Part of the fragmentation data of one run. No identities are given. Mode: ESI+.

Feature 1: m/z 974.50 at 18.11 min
peak 560.3121 / 100
peak 544.3364 / 39
peak 561.3177 / 39
peak 522.3543 / 35
peak 518.2956 / 20
peak 562.3106 / 15
peak 520.3158 / 13
peak 545.3408 / 11
peak 501.2401 / 10
peak 523.3630 / 7
peak 950.5673 / 7
peak 972.6414 / 6
peak 480.3416 / 6
peak 482.3602 / 5

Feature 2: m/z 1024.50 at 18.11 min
peak 560.3138 / 100
peak 522.3577 / 53
peak 1001.6931 / 48
peak 544.3394 / 34
peak 1003.7047 / 31
peak 1002.6793 / 31
peak 561.3168 / 31
peak 523.3571 / 19
peak 562.3102 / 18
peak 518.3073 / 17
peak 520.3152 / 16
peak 1004.7001 / 16
peak 1002.5798 / 10
peak 545.3452 / 9

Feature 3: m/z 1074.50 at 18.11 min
peak 560.3113 / 100
peak 1065.6843 / 54
peak 1066.6869 / 41
peak 561.3082 / 31
peak 544.3346 / 23
peak 1067.6859 / 15
peak 562.3089 / 13
peak 518.3036 / 9
peak 520.3181 / 8
peak 1054.6539 / 7
peak 545.3432 / 6
peak 1063.6656 / 6
peak 1072.6453 / 5
peak 522.3505 / 5

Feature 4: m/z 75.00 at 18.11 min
peak 59.0474 / 100
peak 69.0431 / 21
peak 53.0012 / 11
peak 61.0297 / 10
peak 55.0528 / 10
peak 60.0430 / 8
peak 60.0795 / 6
peak 70.0614 / 6
peak 72.0826 / 5
peak 65.0405 / 4
peak 58.0272 / 4

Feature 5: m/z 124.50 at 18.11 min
peak 118.0847 / 100
peak 58.0638 / 76
peak 59.0474 / 38
peak 65.0374 / 29
peak 73.0633 / 25
peak 59.0707 / 14
peak 119.0846 / 13
peak 114.0890 / 12
peak 79.0523 / 11
peak 122.0949 / 11
peak 121.0277 / 10
peak 72.0797 / 10
peak 93.0600 / 10
peak 107.0704 / 9

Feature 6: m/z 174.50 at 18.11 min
peak 158.1555 / 100
peak 149.0237 / 59
peak 135.0440 / 48
peak 135.0995 / 24
peak 105.0681 / 22
peak 73.0668 / 21
peak 93.0693 / 17
peak 112.8958 / 17
peak 128.0607 / 17
peak 77.0382 / 17
peak 149.1255 / 16
peak 170.0989 / 16
peak 153.0587 / 16
peak 159.1548 / 16

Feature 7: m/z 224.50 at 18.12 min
peak 205.1571 / 100
peak 149.0211 / 71
peak 220.1833 / 39
peak 204.1378 / 26
peak 159.0647 / 25
peak 217.1048 / 22
peak 177.1269 / 21
peak 145.1005 / 20
peak 95.0869 / 19
peak 222.1111 / 18
peak 219.1740 / 16
peak 183.1740 / 16
peak 141.0012 / 16
peak 119.0847 / 16

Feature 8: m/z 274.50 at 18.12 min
peak 149.0237 / 100
peak 150.0264 / 13
peak 270.3159 / 10
peak 253.2170 / 8
peak 256.3020 / 8
peak 81.0700 / 7
peak 67.0546 / 6
peak 95.0849 / 6
peak 205.0860 / 5
peak 121.0284 / 4

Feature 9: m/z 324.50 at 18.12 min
peak 147.0786 / 100
peak 304.2995 / 57
peak 316.2828 / 46
peak 106.0844 / 39
peak 255.2309 / 26
peak 119.0843 / 24
peak 295.2241 / 24
peak 305.2980 / 23
peak 91.0534 / 23
peak 212.2366 / 21
peak 88.0739 / 20
peak 145.0989 / 18
peak 112.8933 / 17
peak 95.0847 / 17

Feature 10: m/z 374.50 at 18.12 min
peak 149.0216 / 100
peak 355.2470 / 54
peak 354.2354 / 51
peak 303.2255 / 47
peak 335.2796 / 47
peak 279.2325 / 47
peak 219.0998 / 40
peak 351.1926 / 39
peak 371.1045 / 38
peak 355.0674 / 36
peak 339.2526 / 35
peak 363.2488 / 35
peak 321.2406 / 30
peak 266.9993 / 30

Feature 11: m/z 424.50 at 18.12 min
peak 279.2325 / 100
peak 395.2968 / 36
peak 413.3017 / 30
peak 266.2847 / 20
peak 280.2344 / 18
peak 412.3374 / 15
peak 396.2979 / 13
peak 410.3023 / 13
peak 420.2859 / 13
peak 367.3001 / 11
peak 407.2795 / 10
peak 414.3080 / 10
peak 411.3143 / 9
peak 269.1884 / 9

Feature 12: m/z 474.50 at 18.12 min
peak 184.0727 / 100
peak 104.1053 / 80
peak 363.3110 / 34
peak 124.9986 / 33
peak 181.0256 / 32
peak 240.0987 / 31
peak 467.2758 / 29
peak 279.2310 / 28
peak 401.2650 / 27
peak 86.0951 / 19
peak 339.2897 / 18
peak 166.0623 / 17
peak 447.3450 / 17
peak 341.0156 / 14

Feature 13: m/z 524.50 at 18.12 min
peak 522.3532 / 100
peak 504.3433 / 55
peak 184.0715 / 55
peak 104.1056 / 21
peak 505.3470 / 17
peak 185.0744 / 14
peak 518.3019 / 13
peak 521.3282 / 12
peak 485.2627 / 12
peak 520.3150 / 12
peak 510.3554 / 11
peak 339.2881 / 10
peak 445.2793 / 9
peak 124.9980 / 5

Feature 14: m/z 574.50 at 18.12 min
peak 560.3086 / 100
peak 561.3137 / 69
peak 501.2356 / 50
peak 562.3122 / 37
peak 502.2394 / 22
peak 104.1066 / 18
peak 563.3125 / 11
peak 503.2339 / 9
peak 522.3519 / 7
peak 563.2040 / 7
peak 555.3260 / 6

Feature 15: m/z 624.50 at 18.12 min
peak 560.3082 / 100
peak 616.1742 / 96
peak 621.3557 / 49
peak 616.4592 / 46
peak 617.1714 / 44
peak 561.3118 / 41
peak 610.1844 / 41
peak 611.1793 / 36
peak 544.3358 / 34
peak 355.0671 / 33
peak 227.1983 / 25
peak 617.4689 / 24
peak 501.2341 / 19
peak 612.1759 / 17

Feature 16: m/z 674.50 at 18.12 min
peak 660.4968 / 100
peak 665.3834 / 97
peak 560.3134 / 82
peak 616.1826 / 59
peak 666.3899 / 37
peak 671.4561 / 31
peak 561.3194 / 26
peak 227.2037 / 22
peak 617.1782 / 21
peak 661.4946 / 21
peak 654.1339 / 18
peak 672.4671 / 16
peak 562.3038 / 16
peak 544.3368 / 16

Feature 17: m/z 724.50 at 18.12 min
peak 703.5735 / 100
peak 709.4045 / 72
peak 184.0736 / 71
peak 560.3105 / 65
peak 704.5746 / 55
peak 710.4169 / 34
peak 704.5256 / 27
peak 705.5498 / 20
peak 711.4203 / 18
peak 561.3158 / 16
peak 706.5415 / 15
peak 715.4697 / 14
peak 501.2375 / 12
peak 706.3537 / 11

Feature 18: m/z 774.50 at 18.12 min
peak 753.4425 / 100
peak 560.3137 / 61
peak 754.4452 / 38
peak 561.3189 / 27
peak 756.5497 / 27
peak 184.0754 / 23
peak 758.2281 / 20
peak 501.2377 / 19
peak 755.4415 / 18
peak 759.5212 / 17
peak 769.4624 / 15
peak 767.5586 / 15
peak 768.1224 / 13
peak 766.4777 / 13

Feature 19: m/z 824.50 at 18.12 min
peak 560.3085 / 100
peak 806.5635 / 51
peak 544.3243 / 43
peak 561.3085 / 32
peak 820.5447 / 32
peak 807.5717 / 23
peak 804.5567 / 23
peak 518.3002 / 19
peak 805.5662 / 18
peak 562.3099 / 17
peak 811.5142 / 17
peak 814.5395 / 16
peak 184.0721 / 15
peak 520.3150 / 15

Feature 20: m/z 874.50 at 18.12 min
peak 560.3094 / 100
peak 544.3361 / 40
peak 561.3093 / 33
peak 545.3425 / 11
peak 861.4946 / 11
peak 501.2344 / 10
peak 518.2974 / 10
peak 864.5266 / 9
peak 562.3124 / 9
peak 851.4619 / 7
peak 856.5516 / 7
peak 862.4747 / 7
peak 855.5142 / 6
peak 520.3121 / 6

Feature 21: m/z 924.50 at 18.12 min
peak 560.3101 / 100
peak 905.5196 / 58
peak 561.3113 / 36
peak 906.5145 / 31
peak 544.3364 / 29
peak 518.3016 / 14
peak 562.3052 / 14
peak 907.5283 / 14
peak 520.3147 / 12
peak 908.5269 / 10
peak 519.3024 / 9
peak 913.9896 / 8
peak 909.5472 / 8
peak 921.5015 / 8

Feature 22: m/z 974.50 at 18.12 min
peak 560.3112 / 100
peak 544.3354 / 36
peak 561.3132 / 31
peak 522.3620 / 19
peak 518.3004 / 16
peak 520.3131 / 14
peak 562.3116 / 11
peak 959.6771 / 9
peak 972.6373 / 9
peak 548.3151 / 8
peak 545.3430 / 8
peak 501.2385 / 8
peak 950.5685 / 7
peak 951.5471 / 7

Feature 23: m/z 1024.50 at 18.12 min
peak 560.3116 / 100
peak 522.3527 / 52
peak 1001.6911 / 42
peak 561.3137 / 35
peak 544.3357 / 35
peak 1002.6940 / 32
peak 1003.7048 / 24
peak 518.2972 / 14
peak 562.3087 / 14
peak 520.3121 / 13
peak 523.3581 / 11
peak 1004.7100 / 10
peak 545.3425 / 8
peak 1003.5739 / 8

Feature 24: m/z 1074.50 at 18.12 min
peak 560.3084 / 100
peak 1065.6862 / 46
peak 561.3101 / 34
peak 1066.6603 / 27
peak 544.3355 / 25
peak 562.3108 / 16
peak 522.3514 / 12
peak 518.2957 / 11
peak 1067.6866 / 11
peak 1061.5697 / 9
peak 1056.6383 / 7
peak 501.2336 / 7
peak 1051.0703 / 6
peak 1071.5101 / 6

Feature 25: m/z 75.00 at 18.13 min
peak 59.0479 / 100
peak 69.0429 / 28
peak 61.0284 / 16
peak 53.0006 / 14
peak 72.0783 / 12
peak 60.0503 / 9
peak 72.0440 / 9
peak 73.0655 / 8
peak 55.0397 / 6
peak 53.0373 / 6
peak 58.0257 / 5
peak 70.0630 / 4
peak 60.0804 / 4

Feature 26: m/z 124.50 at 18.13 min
peak 118.0838 / 100
peak 58.0649 / 62
peak 59.0477 / 37
peak 121.0274 / 22
peak 73.0635 / 20
peak 65.0374 / 19
peak 59.0706 / 17
peak 91.0534 / 14
peak 93.0522 / 13
peak 119.0852 / 12
peak 77.0392 / 12
peak 114.0914 / 11
peak 72.0806 / 11
peak 55.0534 / 9

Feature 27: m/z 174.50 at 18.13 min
peak 158.1539 / 100
peak 135.0423 / 59
peak 149.0222 / 51
peak 135.0995 / 38
peak 163.0367 / 26
peak 73.0647 / 22
peak 152.1438 / 19
peak 105.0689 / 19
peak 170.0936 / 19
peak 151.1094 / 19
peak 91.0520 / 17
peak 93.0551 / 17
peak 112.8967 / 17
peak 165.0645 / 17

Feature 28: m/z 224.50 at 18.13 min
peak 205.1571 / 100
peak 149.0227 / 64
peak 204.1364 / 43
peak 206.1617 / 27
peak 220.1801 / 24
peak 219.1714 / 21
peak 159.0644 / 19
peak 165.0524 / 19
peak 177.0547 / 19
peak 222.1098 / 17
peak 95.0855 / 17
peak 217.1048 / 15
peak 119.0837 / 14
peak 133.1012 / 14

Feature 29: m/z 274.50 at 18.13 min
peak 149.0225 / 100
peak 150.0247 / 12
peak 256.2982 / 10
peak 253.2140 / 8
peak 205.0858 / 8
peak 270.3114 / 7
peak 95.0850 / 5
peak 81.0684 / 5
peak 67.0535 / 4

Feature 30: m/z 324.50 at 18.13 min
peak 147.0777 / 100
peak 316.2829 / 81
peak 304.2966 / 81
peak 303.2323 / 34
peak 106.0830 / 33
peak 309.1771 / 31
peak 255.2302 / 30
peak 91.0515 / 28
peak 295.2245 / 26
peak 299.2252 / 25
peak 279.2324 / 24
peak 317.2838 / 24
peak 291.2349 / 23
peak 133.0979 / 21

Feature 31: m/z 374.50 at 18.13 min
peak 149.0223 / 100
peak 279.2291 / 60
peak 147.0753 / 44
peak 219.0977 / 30
peak 321.2396 / 26
peak 337.3090 / 26
peak 371.3104 / 26
peak 327.2364 / 25
peak 354.2393 / 24
peak 363.3118 / 24
peak 335.2774 / 24
peak 351.1974 / 24
peak 365.2935 / 23
peak 355.2622 / 22

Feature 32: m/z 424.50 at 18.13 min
peak 279.2310 / 100
peak 395.2940 / 33
peak 407.2760 / 25
peak 280.2371 / 22
peak 413.3102 / 19
peak 412.3447 / 17
peak 410.3047 / 14
peak 266.2854 / 13
peak 411.3054 / 12
peak 414.3086 / 12
peak 396.2970 / 11
peak 284.2949 / 11
peak 85.0284 / 10
peak 367.2947 / 10

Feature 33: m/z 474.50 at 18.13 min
peak 184.0726 / 100
peak 104.1046 / 86
peak 363.3105 / 41
peak 467.2746 / 40
peak 124.9979 / 38
peak 240.0979 / 31
peak 279.2300 / 31
peak 181.0246 / 31
peak 401.2660 / 29
peak 86.0943 / 21
peak 166.0612 / 20
peak 339.2879 / 19
peak 429.3359 / 17
peak 468.2774 / 17

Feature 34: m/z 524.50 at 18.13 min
peak 522.3528 / 100
peak 184.0716 / 46
peak 504.3430 / 43
peak 104.1059 / 18
peak 185.0747 / 15
peak 505.3461 / 14
peak 518.3016 / 11
peak 510.3553 / 10
peak 485.2625 / 10
peak 521.3276 / 10
peak 339.2881 / 9
peak 520.3148 / 9
peak 445.2835 / 7
peak 124.9975 / 5

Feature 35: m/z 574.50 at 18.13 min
peak 560.3069 / 100
peak 561.3115 / 58
peak 501.2355 / 51
peak 562.3084 / 32
peak 104.1044 / 19
peak 502.2387 / 17
peak 563.3121 / 8
peak 563.2003 / 8
peak 503.2355 / 7
peak 522.3553 / 7
peak 572.4343 / 5
peak 555.3289 / 5
peak 567.1358 / 4

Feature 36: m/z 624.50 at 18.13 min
peak 560.3083 / 100
peak 616.1743 / 91
peak 616.4573 / 51
peak 621.3553 / 47
peak 610.1790 / 44
peak 617.1775 / 36
peak 561.3116 / 36
peak 355.0662 / 35
peak 544.3285 / 30
peak 611.1803 / 26
peak 227.1983 / 25
peak 501.2331 / 23
peak 612.1844 / 18
peak 617.4666 / 18

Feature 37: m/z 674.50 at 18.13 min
peak 665.3886 / 100
peak 560.3074 / 82
peak 660.4874 / 75
peak 616.1740 / 67
peak 666.3848 / 35
peak 671.4505 / 29
peak 227.2005 / 24
peak 501.2435 / 22
peak 617.1784 / 21
peak 661.4924 / 21
peak 355.0753 / 20
peak 672.4498 / 20
peak 561.3173 / 19
peak 429.0938 / 19

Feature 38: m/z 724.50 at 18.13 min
peak 703.5784 / 100
peak 184.0734 / 68
peak 709.4188 / 66
peak 704.5753 / 63
peak 560.3139 / 60
peak 710.4142 / 25
peak 719.4067 / 18
peak 561.3207 / 17
peak 715.4828 / 17
peak 705.5864 / 14
peak 711.4100 / 12
peak 712.4238 / 11
peak 707.4339 / 9
peak 705.5038 / 9

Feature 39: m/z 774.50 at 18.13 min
peak 560.3099 / 100
peak 753.4418 / 89
peak 754.4490 / 34
peak 769.4823 / 26
peak 561.3143 / 24
peak 756.5446 / 23
peak 755.4449 / 19
peak 766.1309 / 18
peak 760.2102 / 18
peak 758.2226 / 18
peak 184.0720 / 17
peak 771.5635 / 15
peak 772.5253 / 15
peak 762.4846 / 15

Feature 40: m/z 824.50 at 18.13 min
peak 560.3073 / 100
peak 806.5657 / 49
peak 561.3137 / 41
peak 544.3328 / 41
peak 804.5582 / 41
peak 807.5673 / 31
peak 820.5547 / 27
peak 518.3047 / 25
peak 812.5060 / 22
peak 184.0701 / 22
peak 520.3153 / 22
peak 821.5396 / 21
peak 805.5596 / 18
peak 562.3175 / 17

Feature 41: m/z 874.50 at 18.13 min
peak 560.3112 / 100
peak 544.3382 / 37
peak 561.3108 / 33
peak 862.4985 / 17
peak 861.5023 / 16
peak 545.3438 / 16
peak 864.5807 / 14
peak 518.3063 / 13
peak 520.3156 / 12
peak 501.2340 / 10
peak 562.3128 / 10
peak 863.4922 / 9
peak 856.5819 / 7
peak 859.4829 / 7

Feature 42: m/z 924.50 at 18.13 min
peak 560.3121 / 100
peak 905.5197 / 41
peak 544.3333 / 31
peak 561.3157 / 23
peak 518.3015 / 18
peak 906.5276 / 18
peak 520.3175 / 14
peak 501.2352 / 12
peak 562.3131 / 12
peak 907.5319 / 12
peak 904.0214 / 11
peak 522.3568 / 9
peak 545.3500 / 9
peak 616.1744 / 9

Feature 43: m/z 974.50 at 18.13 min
peak 560.3094 / 100
peak 544.3380 / 41
peak 561.3054 / 39
peak 522.3542 / 22
peak 518.2960 / 21
peak 562.3074 / 14
peak 520.3167 / 12
peak 545.3427 / 11
peak 959.6616 / 9
peak 950.5632 / 9
peak 960.6622 / 9
peak 954.5787 / 9
peak 521.3221 / 9
peak 972.6197 / 8

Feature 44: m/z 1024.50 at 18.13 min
peak 560.3096 / 100
peak 522.3516 / 45
peak 561.3093 / 41
peak 1001.6801 / 38
peak 544.3374 / 33
peak 1002.6862 / 27
peak 1003.7151 / 27
peak 562.3123 / 17
peak 523.3503 / 14
peak 518.2993 / 13
peak 1004.6975 / 12
peak 520.3113 / 11
peak 545.3396 / 10
peak 1017.7003 / 8

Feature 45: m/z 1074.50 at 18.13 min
peak 560.3118 / 100
peak 1065.6836 / 43
peak 1066.6849 / 36
peak 561.3173 / 34
peak 544.3410 / 22
peak 562.3062 / 15
peak 518.2993 / 11
peak 1067.6809 / 10
peak 522.3601 / 10
peak 520.3199 / 10
peak 1070.1025 / 10
peak 1052.6439 / 9
peak 1050.7053 / 8
peak 1052.5463 / 8

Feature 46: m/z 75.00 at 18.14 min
peak 59.0474 / 100
peak 69.0427 / 15
peak 58.8672 / 10
peak 53.0005 / 9
peak 61.0263 / 8
peak 60.0501 / 8
peak 53.0366 / 7
peak 60.0796 / 6
peak 72.0797 / 5

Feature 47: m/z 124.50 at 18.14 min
peak 118.0867 / 100
peak 58.0651 / 64
peak 59.0485 / 46
peak 65.0383 / 26
peak 73.0642 / 24
peak 121.0280 / 22
peak 59.0730 / 17
peak 91.0562 / 17
peak 77.0388 / 16
peak 108.0819 / 16
peak 122.0955 / 15
peak 72.0800 / 13
peak 119.0901 / 13
peak 121.0874 / 12

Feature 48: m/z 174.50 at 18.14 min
peak 158.1507 / 100
peak 149.0203 / 48
peak 135.0419 / 31
peak 135.0963 / 24
peak 165.0663 / 23
peak 163.0374 / 19
peak 170.0917 / 18
peak 107.0465 / 17
peak 162.1072 / 16
peak 131.0741 / 14
peak 128.0610 / 14
peak 91.0526 / 13
peak 102.0884 / 13
peak 163.1111 / 12

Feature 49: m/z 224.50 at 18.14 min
peak 205.1572 / 100
peak 149.0208 / 92
peak 204.1377 / 46
peak 220.1804 / 39
peak 219.1752 / 30
peak 206.1636 / 24
peak 95.0826 / 20
peak 159.0629 / 19
peak 129.0667 / 19
peak 165.0540 / 18
peak 217.1849 / 18
peak 57.0686 / 18
peak 221.1874 / 18
peak 145.1006 / 18

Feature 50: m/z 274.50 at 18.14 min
peak 149.0221 / 100
peak 150.0235 / 11
peak 256.2983 / 9
peak 205.0819 / 8
peak 253.2142 / 7
peak 191.0807 / 7
peak 270.3142 / 6
peak 81.0678 / 6
peak 95.0838 / 5
peak 67.0524 / 5
peak 109.0979 / 5
peak 57.0683 / 4

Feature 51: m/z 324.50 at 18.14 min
peak 304.2987 / 100
peak 147.0797 / 96
peak 316.2836 / 89
peak 106.0847 / 38
peak 321.2465 / 34
peak 305.2990 / 27
peak 279.2318 / 26
peak 277.2104 / 26
peak 91.0523 / 24
peak 314.3455 / 23
peak 309.2211 / 22
peak 112.8940 / 20
peak 291.2385 / 20
peak 212.2376 / 19

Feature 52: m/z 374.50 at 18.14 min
peak 149.0233 / 100
peak 279.2318 / 55
peak 354.2418 / 42
peak 351.1996 / 37
peak 335.2756 / 36
peak 321.2430 / 35
peak 359.2058 / 34
peak 371.1107 / 33
peak 339.2434 / 29
peak 355.0789 / 28
peak 353.2693 / 28
peak 303.2360 / 28
peak 364.2610 / 25
peak 363.2519 / 25

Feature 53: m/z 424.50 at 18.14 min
peak 279.2300 / 100
peak 395.2926 / 33
peak 413.3010 / 28
peak 280.2337 / 28
peak 266.2841 / 18
peak 407.2734 / 16
peak 410.3042 / 16
peak 412.3343 / 14
peak 401.3054 / 13
peak 396.3001 / 12
peak 177.1254 / 11
peak 407.3275 / 11
peak 420.2888 / 11
peak 411.3183 / 10

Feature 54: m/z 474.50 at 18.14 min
peak 184.0718 / 100
peak 104.1049 / 91
peak 363.3096 / 39
peak 279.2303 / 36
peak 124.9977 / 35
peak 240.0970 / 34
peak 181.0239 / 33
peak 467.2774 / 32
peak 401.2665 / 28
peak 86.0945 / 21
peak 339.2854 / 21
peak 447.3425 / 19
peak 445.1217 / 18
peak 166.0612 / 17

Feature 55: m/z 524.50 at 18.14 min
peak 522.3497 / 100
peak 184.0700 / 51
peak 504.3410 / 47
peak 104.1039 / 19
peak 505.3445 / 14
peak 510.3526 / 12
peak 518.2980 / 12
peak 185.0746 / 11
peak 485.2595 / 10
peak 521.3262 / 10
peak 339.2864 / 10
peak 445.2789 / 9
peak 520.3134 / 9
peak 124.9975 / 5

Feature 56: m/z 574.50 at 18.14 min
peak 561.3199 / 100
peak 560.3121 / 98
peak 501.2413 / 42
peak 562.3140 / 41
peak 104.1068 / 13
peak 502.2434 / 13
peak 563.2073 / 12
peak 522.3566 / 9
peak 563.3235 / 8
peak 572.4359 / 6
peak 503.2411 / 6
peak 559.2818 / 6
peak 555.3309 / 5

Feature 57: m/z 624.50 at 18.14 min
peak 560.3146 / 100
peak 616.1776 / 92
peak 610.1878 / 60
peak 616.4644 / 57
peak 355.0686 / 42
peak 617.1807 / 42
peak 621.3672 / 41
peak 227.1990 / 34
peak 611.1902 / 32
peak 544.3388 / 29
peak 612.1888 / 27
peak 561.3121 / 26
peak 617.4668 / 21
peak 600.4417 / 17

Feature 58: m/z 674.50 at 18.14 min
peak 665.3876 / 100
peak 560.3108 / 71
peak 660.4907 / 66
peak 616.1776 / 62
peak 666.3910 / 31
peak 667.3926 / 28
peak 654.1293 / 23
peak 617.1823 / 22
peak 429.0869 / 20
peak 671.4576 / 19
peak 651.3920 / 19
peak 227.2003 / 17
peak 544.3412 / 15
peak 664.4189 / 14

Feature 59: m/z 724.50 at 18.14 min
peak 703.5689 / 100
peak 184.0710 / 68
peak 709.4058 / 65
peak 704.5587 / 61
peak 560.3051 / 61
peak 710.4165 / 20
peak 711.4119 / 15
peak 561.3053 / 11
peak 705.5146 / 11
peak 715.4852 / 11
peak 701.3610 / 11
peak 227.1981 / 11
peak 501.2276 / 9
peak 562.3047 / 8

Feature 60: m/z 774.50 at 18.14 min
peak 560.3098 / 100
peak 753.4386 / 90
peak 754.4393 / 31
peak 184.0722 / 28
peak 759.5042 / 27
peak 561.3181 / 26
peak 760.2267 / 24
peak 756.5513 / 22
peak 758.2256 / 22
peak 759.2286 / 20
peak 755.4322 / 20
peak 768.4871 / 20
peak 768.1275 / 18
peak 518.3018 / 18

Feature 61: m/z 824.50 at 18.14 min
peak 560.3101 / 100
peak 806.5728 / 47
peak 807.5677 / 36
peak 804.5610 / 31
peak 561.3101 / 31
peak 520.3154 / 28
peak 820.5598 / 27
peak 518.2914 / 27
peak 821.5766 / 22
peak 544.3278 / 21
peak 805.5576 / 21
peak 184.0732 / 20
peak 813.5188 / 18
peak 501.2392 / 17

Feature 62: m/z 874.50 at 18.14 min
peak 560.3142 / 100
peak 544.3367 / 43
peak 561.3152 / 40
peak 861.4962 / 36
peak 862.5010 / 22
peak 562.3133 / 17
peak 545.3444 / 16
peak 518.3012 / 14
peak 501.2383 / 12
peak 863.5010 / 11
peak 520.3238 / 11
peak 864.5724 / 11
peak 854.5228 / 9
peak 855.5165 / 7

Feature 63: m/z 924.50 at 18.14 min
peak 560.3129 / 100
peak 905.5286 / 63
peak 561.3128 / 32
peak 544.3373 / 30
peak 906.5215 / 25
peak 518.2957 / 18
peak 907.5347 / 17
peak 909.4949 / 15
peak 522.3544 / 14
peak 916.0115 / 13
peak 917.9879 / 13
peak 520.3141 / 12
peak 562.3169 / 12
peak 501.2426 / 10

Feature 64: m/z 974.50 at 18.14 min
peak 560.3096 / 100
peak 561.3097 / 35
peak 544.3376 / 32
peak 518.3005 / 17
peak 522.3497 / 16
peak 520.3114 / 13
peak 959.6755 / 12
peak 961.5692 / 9
peak 562.3158 / 9
peak 952.5601 / 9
peak 501.2347 / 8
peak 545.3325 / 7
peak 972.6400 / 7
peak 964.5151 / 7

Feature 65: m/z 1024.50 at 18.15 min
peak 560.3088 / 100
peak 522.3511 / 41
peak 561.3098 / 30
peak 1003.7022 / 27
peak 544.3321 / 27
peak 1001.6837 / 26
peak 1002.6902 / 21
peak 562.3035 / 15
peak 523.3631 / 15
peak 518.3033 / 13
peak 1004.7188 / 13
peak 1004.5894 / 8
peak 520.3162 / 8
peak 545.3361 / 8

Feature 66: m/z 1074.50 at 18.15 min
peak 560.3116 / 100
peak 561.3146 / 34
peak 1065.6825 / 33
peak 1066.6971 / 30
peak 544.3392 / 25
peak 562.3123 / 13
peak 518.3000 / 12
peak 1070.6228 / 12
peak 1055.6278 / 12
peak 1061.6022 / 11
peak 1054.4489 / 9
peak 1069.6688 / 8
peak 1072.6663 / 8
peak 1052.7388 / 8

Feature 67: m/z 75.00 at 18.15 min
peak 59.0469 / 100
peak 69.0423 / 25
peak 53.0014 / 19
peak 61.0323 / 16
peak 70.0641 / 8
peak 72.0413 / 7
peak 72.0777 / 7
peak 58.0261 / 7
peak 55.0517 / 5
peak 68.0464 / 4

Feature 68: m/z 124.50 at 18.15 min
peak 118.0872 / 100
peak 58.0659 / 52
peak 59.0492 / 42
peak 73.0638 / 28
peak 65.0375 / 19
peak 59.0731 / 18
peak 119.0917 / 15
peak 91.0561 / 13
peak 107.0712 / 13
peak 89.0605 / 13
peak 72.0814 / 11
peak 58.0296 / 11
peak 77.0388 / 10
peak 93.0347 / 9

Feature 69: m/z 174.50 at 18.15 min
peak 158.1538 / 100
peak 149.0233 / 57
peak 135.0433 / 40
peak 163.1149 / 28
peak 162.1128 / 23
peak 117.0661 / 19
peak 135.1105 / 18
peak 161.0948 / 15
peak 165.0685 / 14
peak 130.0652 / 14
peak 79.0521 / 14
peak 91.0518 / 13
peak 121.0858 / 13
peak 119.0825 / 13

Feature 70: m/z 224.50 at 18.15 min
peak 149.0222 / 100
peak 205.1556 / 98
peak 220.1850 / 44
peak 204.1367 / 39
peak 188.1034 / 34
peak 165.0556 / 33
peak 222.1129 / 31
peak 159.0634 / 29
peak 93.0667 / 29
peak 206.1575 / 28
peak 219.1762 / 27
peak 217.1029 / 26
peak 77.0369 / 24
peak 207.1647 / 24

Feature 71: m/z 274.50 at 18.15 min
peak 149.0217 / 100
peak 256.2978 / 10
peak 150.0254 / 8
peak 205.0851 / 7
peak 191.0823 / 7
peak 95.0846 / 7
peak 81.0696 / 6
peak 253.2166 / 6
peak 270.3125 / 5
peak 57.0696 / 5
peak 121.0280 / 4

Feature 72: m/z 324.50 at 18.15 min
peak 304.2991 / 100
peak 147.0805 / 84
peak 316.2860 / 64
peak 309.2285 / 31
peak 279.2359 / 30
peak 106.0866 / 30
peak 295.2290 / 27
peak 133.0947 / 24
peak 321.2429 / 23
peak 305.3077 / 21
peak 91.0542 / 20
peak 277.2158 / 19
peak 212.2387 / 17
peak 303.2361 / 17

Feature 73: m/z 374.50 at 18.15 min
peak 149.0235 / 100
peak 354.2422 / 70
peak 279.2334 / 60
peak 371.1052 / 59
peak 321.2422 / 53
peak 355.0714 / 49
peak 367.2162 / 49
peak 363.2565 / 48
peak 335.2760 / 44
peak 219.1005 / 42
peak 133.0968 / 39
peak 364.2540 / 34
peak 339.2655 / 33
peak 351.2498 / 32

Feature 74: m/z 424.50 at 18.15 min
peak 279.2297 / 100
peak 395.2907 / 28
peak 280.2335 / 23
peak 412.3412 / 19
peak 407.2780 / 18
peak 413.3045 / 17
peak 410.3036 / 16
peak 266.2838 / 14
peak 407.3351 / 11
peak 401.3372 / 10
peak 85.0274 / 9
peak 411.3103 / 9
peak 177.1227 / 8
peak 367.2949 / 7

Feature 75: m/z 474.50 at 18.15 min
peak 184.0721 / 100
peak 104.1050 / 73
peak 279.2303 / 40
peak 467.2753 / 35
peak 124.9974 / 33
peak 363.3094 / 32
peak 181.0242 / 29
peak 240.0983 / 28
peak 401.2617 / 21
peak 447.3449 / 20
peak 86.0946 / 18
peak 166.0621 / 17
peak 429.3330 / 17
peak 341.0175 / 15

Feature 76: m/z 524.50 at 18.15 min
peak 522.3529 / 100
peak 184.0716 / 53
peak 504.3438 / 47
peak 104.1045 / 17
peak 510.3566 / 15
peak 505.3498 / 14
peak 518.3016 / 12
peak 185.0745 / 12
peak 521.3291 / 11
peak 339.2881 / 11
peak 485.2607 / 10
peak 520.3184 / 9
peak 445.2855 / 9
peak 511.3556 / 8

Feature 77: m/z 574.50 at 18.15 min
peak 560.3097 / 100
peak 561.3138 / 57
peak 501.2381 / 44
peak 562.3120 / 31
peak 104.1068 / 16
peak 502.2408 / 14
peak 563.2015 / 13
peak 572.4350 / 8
peak 563.3188 / 8
peak 503.2374 / 7
peak 555.3239 / 6
peak 522.3548 / 5
peak 567.1415 / 5

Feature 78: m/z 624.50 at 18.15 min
peak 616.1750 / 100
peak 560.3114 / 89
peak 616.4621 / 64
peak 610.1851 / 58
peak 621.3597 / 52
peak 611.1816 / 46
peak 355.0679 / 41
peak 612.1777 / 38
peak 617.1786 / 37
peak 227.1995 / 31
peak 561.3107 / 31
peak 544.3320 / 29
peak 618.2744 / 22
peak 600.4420 / 21

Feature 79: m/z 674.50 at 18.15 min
peak 665.3826 / 100
peak 660.4811 / 79
peak 560.3071 / 70
peak 616.1775 / 67
peak 671.4707 / 37
peak 666.4067 / 36
peak 617.1833 / 33
peak 667.3914 / 30
peak 661.5009 / 24
peak 561.3120 / 22
peak 544.3374 / 21
peak 429.0889 / 19
peak 227.2025 / 18
peak 654.1334 / 17

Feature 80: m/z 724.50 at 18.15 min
peak 703.5714 / 100
peak 184.0722 / 75
peak 709.4128 / 65
peak 560.3066 / 52
peak 704.5712 / 49
peak 710.4113 / 24
peak 561.3145 / 16
peak 711.4123 / 15
peak 715.4717 / 13
peak 705.5818 / 11
peak 716.4834 / 10
peak 682.4568 / 10
peak 707.4374 / 9
peak 501.2310 / 8

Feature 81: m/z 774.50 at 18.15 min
peak 560.3051 / 100
peak 753.4327 / 77
peak 754.4448 / 30
peak 184.0715 / 27
peak 758.2098 / 23
peak 562.3120 / 23
peak 561.3118 / 21
peak 759.2249 / 20
peak 756.5483 / 20
peak 766.1335 / 18
peak 760.5204 / 14
peak 758.5484 / 13
peak 751.6226 / 12
peak 501.2263 / 12

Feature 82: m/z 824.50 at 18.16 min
peak 560.3120 / 100
peak 806.5685 / 51
peak 807.5756 / 42
peak 820.5453 / 32
peak 804.5609 / 29
peak 811.5261 / 27
peak 518.3070 / 27
peak 544.3439 / 26
peak 184.0732 / 24
peak 561.3193 / 23
peak 821.5635 / 21
peak 817.4813 / 20
peak 805.5496 / 19
peak 520.3088 / 18

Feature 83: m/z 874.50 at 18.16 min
peak 560.3098 / 100
peak 861.4916 / 51
peak 544.3348 / 34
peak 561.3105 / 32
peak 862.4945 / 20
peak 863.5101 / 17
peak 518.3031 / 15
peak 501.2383 / 12
peak 545.3419 / 11
peak 562.3088 / 11
peak 520.3085 / 8
peak 865.5571 / 8
peak 522.3533 / 8
peak 869.5524 / 7

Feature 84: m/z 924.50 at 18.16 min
peak 560.3101 / 100
peak 905.5225 / 45
peak 561.3106 / 38
peak 544.3373 / 26
peak 906.5245 / 21
peak 909.4860 / 20
peak 518.2993 / 19
peak 907.5338 / 17
peak 562.3082 / 12
peak 922.0260 / 12
peak 902.0250 / 8
peak 501.2353 / 8
peak 545.3356 / 7
peak 915.9906 / 7

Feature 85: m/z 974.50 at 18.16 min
peak 560.3088 / 100
peak 561.3099 / 35
peak 544.3328 / 32
peak 522.3550 / 17
peak 518.2938 / 15
peak 520.3078 / 13
peak 562.3086 / 13
peak 563.1921 / 11
peak 972.6058 / 11
peak 951.5662 / 11
peak 967.5164 / 10
peak 959.7010 / 9
peak 501.2384 / 8
peak 958.6214 / 8

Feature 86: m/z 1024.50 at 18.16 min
peak 560.3155 / 100
peak 522.3596 / 38
peak 561.3184 / 36
peak 1001.6799 / 34
peak 544.3377 / 32
peak 1003.7203 / 21
peak 518.3034 / 17
peak 562.3094 / 15
peak 1002.6915 / 13
peak 523.3629 / 13
peak 520.3165 / 11
peak 1002.5897 / 11
peak 1000.5453 / 9
peak 1017.6808 / 7

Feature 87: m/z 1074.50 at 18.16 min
peak 560.3124 / 100
peak 1065.6869 / 31
peak 561.3202 / 28
peak 1066.6926 / 18
peak 544.3383 / 14
peak 562.3209 / 14
peak 1055.6525 / 11
peak 1052.3832 / 11
peak 1068.5719 / 10
peak 1052.7184 / 9
peak 518.3011 / 9
peak 1064.7206 / 8
peak 1063.6346 / 8
peak 522.3548 / 8

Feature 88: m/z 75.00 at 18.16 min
peak 59.0495 / 100
peak 69.0442 / 25
peak 53.0030 / 16
peak 60.0828 / 14
peak 61.0300 / 12
peak 58.0300 / 9
peak 73.0647 / 7
peak 60.0457 / 7
peak 55.0530 / 6
peak 70.0635 / 5

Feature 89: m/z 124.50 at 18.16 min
peak 118.0863 / 100
peak 58.0641 / 51
peak 59.0490 / 27
peak 65.0371 / 24
peak 73.0656 / 21
peak 59.0715 / 19
peak 72.0810 / 13
peak 121.0287 / 12
peak 120.0824 / 10
peak 122.0935 / 10
peak 91.0540 / 10
peak 77.0356 / 10
peak 115.0511 / 9
peak 109.0100 / 7

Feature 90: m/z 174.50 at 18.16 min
peak 158.1516 / 100
peak 149.0204 / 63
peak 135.0419 / 39
peak 156.0824 / 27
peak 162.1076 / 25
peak 168.0716 / 24
peak 142.9914 / 22
peak 73.0618 / 20
peak 91.0515 / 19
peak 170.0903 / 19
peak 163.0346 / 18
peak 115.0535 / 17
peak 135.0976 / 17
peak 152.1404 / 16

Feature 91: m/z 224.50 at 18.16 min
peak 205.1571 / 100
peak 149.0232 / 58
peak 204.1419 / 43
peak 220.1812 / 36
peak 159.0672 / 27
peak 219.1754 / 24
peak 179.1057 / 23
peak 222.1148 / 23
peak 165.0527 / 23
peak 57.0678 / 23
peak 217.1064 / 23
peak 188.1071 / 20
peak 91.0530 / 20
peak 207.1654 / 19

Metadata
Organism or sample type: Homo sapiens
Mass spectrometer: TripleTOF 5600+
Study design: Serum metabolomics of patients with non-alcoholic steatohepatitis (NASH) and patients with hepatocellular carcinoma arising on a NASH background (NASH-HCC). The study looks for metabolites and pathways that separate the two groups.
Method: SWATH positive mode
Material: serum
Clinical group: NASH with hepatocellular carcinoma
Title: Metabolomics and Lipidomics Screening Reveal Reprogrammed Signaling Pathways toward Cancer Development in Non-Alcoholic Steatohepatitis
